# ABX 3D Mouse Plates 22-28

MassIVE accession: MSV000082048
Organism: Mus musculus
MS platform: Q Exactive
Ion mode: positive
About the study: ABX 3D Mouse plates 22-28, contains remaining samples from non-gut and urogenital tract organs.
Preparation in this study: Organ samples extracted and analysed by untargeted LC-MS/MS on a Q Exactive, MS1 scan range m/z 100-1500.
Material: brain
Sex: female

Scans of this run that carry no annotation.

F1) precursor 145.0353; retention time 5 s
strong (>30%): 122.019
medium (5-30%): 84.960 97.008 104.009 121.966
weak (<5%): 55.935 78.997 118.967 126.956 145.036

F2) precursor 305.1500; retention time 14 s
strong (>30%): 112.896 122.924 169.986 185.960
medium (5-30%): 114.893 124.937 142.948 151.951 153.949 158.923 180.904 220.859 231.938 236.832

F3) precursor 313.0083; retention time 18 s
strong (>30%): 188.023 192.033 197.952 222.984
medium (5-30%): 98.975 136.931 154.941 170.013 172.952 187.956 206.034 252.012 270.023 295.019

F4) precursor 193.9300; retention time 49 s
strong (>30%): 135.044
medium (5-30%): 58.066 170.913 188.925 193.930
weak (<5%): 84.960 107.049 114.005

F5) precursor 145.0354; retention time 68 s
strong (>30%): 122.019
medium (5-30%): 84.960 97.008 121.966
weak (<5%): 62.930 72.081 78.997 98.060 98.987 100.022 102.971 103.955 104.009 145.036

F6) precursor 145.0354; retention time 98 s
strong (>30%): 122.019
medium (5-30%): 84.960 97.008 121.966
weak (<5%): 72.081 78.997 98.987 102.970 104.009 123.023 145.035

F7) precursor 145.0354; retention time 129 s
strong (>30%): 122.019
medium (5-30%): 84.960 97.008 104.009 121.966
weak (<5%): 62.930 72.081 78.997 98.987 103.956 117.070 145.036

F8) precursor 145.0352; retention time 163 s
strong (>30%): 122.019
medium (5-30%): 84.960 97.008 104.009 121.966
weak (<5%): 62.929 78.997 103.956 145.036

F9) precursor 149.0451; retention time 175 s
strong (>30%): 89.940 107.951 125.961 130.966 149.045
medium (5-30%): 71.930 72.937 84.044 90.903 91.910 105.987 121.028 122.019 131.929

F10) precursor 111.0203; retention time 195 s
strong (>30%): 70.942 88.004 88.952
medium (5-30%): 69.934 70.065 70.958 77.999 87.004 89.002 97.010
weak (<5%): 69.045 83.015 83.061 88.969

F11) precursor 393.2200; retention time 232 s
strong (>30%): 375.214 393.225
weak (<5%): 54.468 67.578 73.215 124.796 170.494 184.690 203.970 268.499

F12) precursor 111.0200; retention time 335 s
strong (>30%): 87.004 88.004 97.010
medium (5-30%): 70.942 77.999 89.002 98.007
weak (<5%): 70.065 70.958 78.999 88.952 90.948 96.010 106.015

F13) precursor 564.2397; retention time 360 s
strong (>30%): 367.195 503.186
medium (5-30%): 56.965 136.930 154.942 172.952 210.968 228.979 504.192
weak (<5%): 104.107 184.074 192.958 368.195 521.200

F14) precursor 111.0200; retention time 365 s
strong (>30%): 88.004 97.010
medium (5-30%): 70.942 77.999 87.004 89.002 98.007
weak (<5%): 57.935 70.958 78.999 88.952 96.009

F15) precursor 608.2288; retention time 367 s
strong (>30%): 367.195 503.188
medium (5-30%): 136.931 154.942 172.954 184.075 210.968 504.193
weak (<5%): 204.859 217.259 228.979 328.224 395.463 408.214

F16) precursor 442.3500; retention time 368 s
strong (>30%): 85.029 442.352
medium (5-30%): 60.081 145.049
weak (<5%): 81.070

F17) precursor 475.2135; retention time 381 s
strong (>30%): 154.942 172.953 210.968 475.214
medium (5-30%): 136.931 192.959 228.979 321.210 339.220 359.870 457.204
weak (<5%): 57.082

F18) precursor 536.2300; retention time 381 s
strong (>30%): 215.956 271.983
medium (5-30%): 149.134 184.074 213.941 228.941 291.947 321.000 335.017 377.068 440.885 475.179 494.111 526.063

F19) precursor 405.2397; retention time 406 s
strong (>30%): 113.000 169.026
medium (5-30%): 133.065 343.173

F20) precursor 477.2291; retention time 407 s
strong (>30%): 154.942 172.952 210.968 477.229
medium (5-30%): 136.931 192.958 228.979 421.203 450.660 459.216
weak (<5%): 52.964 251.901 299.814

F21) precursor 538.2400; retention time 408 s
strong (>30%): 215.957 271.983
medium (5-30%): 213.941 228.939
weak (<5%): 57.910 62.060 66.945 264.079 445.387 464.527 479.286

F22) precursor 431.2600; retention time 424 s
strong (>30%): 113.000 169.026 311.295
medium (5-30%): 66.981 145.876 312.299 312.844

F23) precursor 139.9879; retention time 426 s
strong (>30%): 116.972
medium (5-30%): 57.935 98.961 139.988
weak (<5%): 56.965 74.097 117.976 126.967

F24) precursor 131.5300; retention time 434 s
strong (>30%): 88.004 97.010
medium (5-30%): 78.999 87.004 89.002 98.007 115.964 116.972
weak (<5%): 57.935 72.937 100.014 111.020 113.964 117.960

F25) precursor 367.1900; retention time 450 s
strong (>30%): 116.972 173.011 174.990 189.006 303.146 321.156
medium (5-30%): 116.984 131.000 158.995 170.995 177.006 191.021 199.027 285.134

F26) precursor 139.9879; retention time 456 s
strong (>30%): 116.972
medium (5-30%): 57.935 98.961 139.988
weak (<5%): 56.965 74.097 117.976 126.968

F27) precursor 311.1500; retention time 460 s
strong (>30%): 143.000 174.990 185.011 189.006 203.021
medium (5-30%): 131.000 140.984 157.016 167.037 170.995 195.069 199.026 217.036 309.135

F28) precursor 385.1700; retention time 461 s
strong (>30%): 140.985 170.996 174.990 185.011 189.006 385.168
medium (5-30%): 143.001 167.001 177.021 191.001 203.021 209.012 211.026 215.021

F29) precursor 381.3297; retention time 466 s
strong (>30%): 381.330
medium (5-30%): 129.048 145.043
weak (<5%): 131.027 134.109 134.947 147.901 147.915 199.852 262.728 285.820 347.292 363.318 365.299

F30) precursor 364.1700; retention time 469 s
strong (>30%): 132.996 142.980 156.997 159.011 171.011 176.985 187.006 191.001 203.001 205.016 213.022 225.022 231.032 364.165
